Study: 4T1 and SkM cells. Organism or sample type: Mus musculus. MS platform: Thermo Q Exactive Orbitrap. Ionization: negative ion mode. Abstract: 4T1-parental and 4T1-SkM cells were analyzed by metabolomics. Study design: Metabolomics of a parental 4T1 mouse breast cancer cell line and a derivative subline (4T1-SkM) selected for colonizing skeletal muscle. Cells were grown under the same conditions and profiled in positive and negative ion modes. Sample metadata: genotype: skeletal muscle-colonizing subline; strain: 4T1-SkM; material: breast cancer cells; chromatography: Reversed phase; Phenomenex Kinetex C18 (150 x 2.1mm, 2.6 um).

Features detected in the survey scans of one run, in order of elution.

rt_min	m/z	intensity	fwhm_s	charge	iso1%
3.26	279.164	2.3e3	5	-	-
3.27	93.008	2.3e4	2	-	-
3.27	93.027	4.4e3	5	-	-
3.27	276.054	4.1e3	7	-	-
3.27	96.921	4.0e3	15	-	-
3.27	79.029	3.8e3	4	-	-
3.27	163.025	3.4e3	5	-	-
3.27	287.080	2.8e3	6	-	-
3.28	248.582	9.3e3	6	-	-
3.28	144.030	4.9e3	7	-	-
3.28	192.031	2.7e3	4	-	-
3.29	473.385	2.9e4	29	1	40
3.29	104.024	2.5e4	5	-	-
3.29	123.055	1.7e4	5	-	-
3.29	144.043	7.6e3	10	-	-
3.29	167.035	7.0e3	11	-	-
3.29	198.041	6.9e3	11	-	-
3.29	129.032	6.5e3	6	-	-
3.29	154.027	5.2e3	8	-	-
3.29	132.030	4.9e3	8	-	-
3.29	84.950	4.7e3	52	-	-
3.29	131.011	4.7e3	9	-	-
3.29	740.523	4.6e3	39	-	-
3.29	84.008	4.3e3	12	-	-
3.29	140.045	3.7e3	3	-	-
3.29	150.001	3.4e3	9	-	-
3.29	171.047	3.3e3	5	-	-
3.29	213.015	3.1e3	9	-	-
3.29	182.029	3.0e3	4	-	-
3.29	160.942	2.9e3	24	-	-
3.29	154.040	2.8e3	5	-	-
3.30	133.051	8.9e4	3	-	-
3.30	311.169	8.0e4	66	-	-
3.30	109.039	4.2e4	4	-	-
3.30	91.029	4.0e4	4	-	-
3.30	110.035	2.0e4	4	-	-
3.30	99.924	1.7e4	3	-	-
3.30	82.028	1.4e4	9	-	-
3.30	82.040	1.3e4	6	-	-
3.30	80.024	1.1e4	9	-	-
3.30	96.055	1.1e4	8	-	-
3.30	588.341	7.6e3	6	-	-
3.30	701.540	5.1e3	23	-	-
3.30	306.201	4.9e3	8	-	-
3.30	142.019	4.9e3	22	-	-
3.30	90.026	4.3e3	20	-	-
3.30	768.532	3.7e3	6	-	-
3.30	137.046	3.6e3	4	-	-
3.30	142.974	3.6e3	22	-	-
3.30	229.084	3.5e3	3	-	-
3.30	221.082	3.3e3	5	-	-
3.30	166.015	5.4e3	11	-	-
3.30	184.026	5.1e3	6	-	-
3.30	522.392	3.7e3	8	-	-
3.30	235.073	3.6e3	5	-	-
3.30	571.326	3.5e3	4	-	-
3.30	160.025	3.2e3	5	-	-
3.30	267.233	3.0e3	5	-	-
3.30	222.078	3.0e3	4	-	-
3.30	156.043	2.3e3	5	-	-
3.32	207.042	4.8e3	9	-	-
3.32	154.946	3.8e3	9	-	-
3.33	477.379	6.7e3	2	-	-
3.33	179.056	2.7e3	4	-	-
3.33	127.050	2.6e3	7	-	-
3.34	99.924	1.5e4	3	-	-
3.34	160.936	6.2e3	15	-	-
3.34	453.335	4.5e3	3	-	-
3.34	240.081	4.2e3	7	-	-
3.34	561.438	3.6e3	10	-	-
3.34	689.581	3.6e3	7	-	-
3.34	185.154	3.4e3	14	-	-
3.34	822.564	3.0e3	3	-	-
3.34	248.973	2.9e3	3	-	-
3.35	156.998	4.8e3	19	-	-
3.35	79.956	4.7e3	13	-	-
3.35	187.081	3.1e3	7	-	-
3.36	137.966	3.8e3	32	-	-
3.36	132.056	6.2e4	9	-	-
3.36	120.019	3.9e4	2	-	-
3.36	147.030	3.8e4	2	-	-
3.36	93.008	2.0e4	3	-	-
3.36	117.019	1.8e4	2	-	-
3.36	161.046	1.6e4	2	-	-
3.36	132.019	1.4e4	2	-	-
3.36	118.003	1.1e4	2	-	-
3.36	142.015	1.1e4	3	-	-
3.36	146.054	1.0e4	2	-	-
3.36	142.040	9.9e3	3	-	-
3.36	144.043	9.4e3	3	-	-
3.36	210.078	9.2e3	8	-	-
3.36	148.062	8.9e3	21	-	-
3.36	134.059	6.7e3	15	-	-
3.36	238.084	5.9e3	8	-	-
3.36	150.030	5.9e3	9	-	-
3.36	123.019	5.3e3	13	-	-
3.36	226.084	5.3e3	21	-	-
3.36	158.071	4.9e3	12	-	-
3.36	129.031	4.4e3	5	-	-
3.36	84.008	4.0e3	3	-	-
3.36	279.111	3.5e3	5	-	-
3.36	185.117	3.2e3	3	-	-
3.36	251.105	3.1e3	4	-	-
3.37	92.024	8.5e4	5	-	-
3.37	90.008	5.3e4	3	-	-
3.37	118.040	4.9e4	6	-	-
3.37	122.035	4.2e4	10	-	-
3.37	159.067	4.1e4	5	-	-
3.37	91.029	3.9e4	5	-	-
3.37	171.067	3.7e4	8	-	-
3.37	186.078	3.6e4	10	-	-
3.37	134.035	3.1e4	3	-	-
3.37	124.050	2.8e4	10	-	-
3.37	163.062	2.7e4	6	-	-
3.37	108.019	2.1e4	3	-	-
3.37	213.089	2.1e4	3	-	-
3.37	148.050	2.0e4	12	-	-
3.37	158.046	2.0e4	15	-	-
3.37	107.037	2.0e4	5	-	-
3.37	184.062	1.8e4	5	-	-
3.37	95.024	1.5e4	5	-	-
3.37	149.046	1.4e4	5	-	-
3.37	138.066	1.4e4	10	-	-
3.37	173.082	1.3e4	8	-	-
3.37	105.044	1.2e4	15	-	-
3.37	188.093	1.1e4	12	-	-
3.37	125.899	1.1e4	7	-	-
3.37	135.066	1.1e4	5	-	-
3.37	174.078	1.1e4	7	-	-
3.37	173.046	1.0e4	9	-	-
3.37	252.100	1.0e4	6	-	-
3.37	211.073	9.9e3	5	-	-
3.37	239.105	8.4e3	3	-	-
3.37	119.035	8.2e3	3	-	-
3.37	202.073	7.1e3	21	-	-
3.37	121.039	7.0e3	16	-	-
3.37	200.057	6.5e3	19	-	-
3.37	191.057	6.2e3	33	-	-
3.37	162.078	5.9e3	9	-	-
3.37	121.059	5.5e3	10	-	-
3.37	216.089	5.4e3	13	-	-
3.37	137.046	5.1e3	2	-	-
3.37	300.100	4.9e3	23	-	-
3.37	67.029	4.4e3	4	-	-
3.37	98.035	4.2e3	4	-	-
3.37	85.003	3.2e3	3	-	-
3.37	193.072	3.2e3	4	-	-
3.39	459.327	6.4e3	24	-	-
3.39	249.153	3.3e3	5	-	-
3.40	567.536	8.2e4	2	1	41
3.40	757.657	3.8e4	2	1	53
3.40	351.252	2.8e4	3	-	-
3.40	341.223	2.3e4	4	1	21
3.40	343.285	2.2e4	2	-	-
3.40	523.349	1.6e4	2	-	-
3.40	589.469	1.6e4	3	1	38
3.40	589.518	6.6e3	2	-	-
3.40	925.844	5.9e3	3	-	-
3.40	313.165	4.8e3	66	-	-
3.41	345.282	1.2e4	3	-	-
3.41	157.025	3.3e3	10	-	-
3.41	451.292	3.3e3	4	-	-
3.42	155.035	3.2e4	3	-	-
3.42	170.046	3.0e4	3	-	-
3.42	159.030	2.5e4	3	-	-
3.42	182.046	2.0e4	4	-	-
3.42	132.019	1.9e4	3	-	-
3.42	169.051	1.8e4	3	-	-
3.42	144.019	1.8e4	4	-	-
3.42	173.046	1.4e4	3	-	-
3.42	166.015	1.3e4	4	-	-
3.42	146.046	1.2e4	3	-	-
3.42	355.286	1.1e4	3	-	-
3.42	345.257	9.4e3	3	-	-
3.42	194.047	7.4e3	3	-	-
3.42	806.584	3.0e3	12	-	-
3.43	108.995	8.1e4	3	-	-
3.43	99.924	1.7e4	6	-	-
3.43	639.576	1.5e4	3	1	50
3.43	125.899	1.1e4	6	-	-
3.43	405.268	9.1e3	3	-	-
3.43	95.975	8.5e3	13	-	-
3.43	142.019	5.3e3	20	-	-
3.43	471.388	5.1e3	3	-	-
3.43	100.924	4.6e3	5	-	-
3.43	144.991	4.0e3	7	-	-
3.43	111.007	3.5e3	8	-	-
3.43	110.898	3.5e3	8	-	-
3.43	116.892	3.4e3	6	-	-
3.43	129.018	3.1e3	4	-	-
3.44	836.538	7.2e3	20	-	-
3.44	207.012	6.9e3	56	-	-
3.44	107.922	3.2e3	5	-	-
3.45	180.033	4.9e4	59	-	-
3.45	265.148	2.5e4	56	-	-
3.45	312.172	1.5e4	54	-	-
3.45	326.188	1.4e4	60	-	-
3.46	862.554	1.7e4	25	-	-
3.46	513.359	4.9e3	34	-	-
3.46	221.067	4.2e3	14	-	-
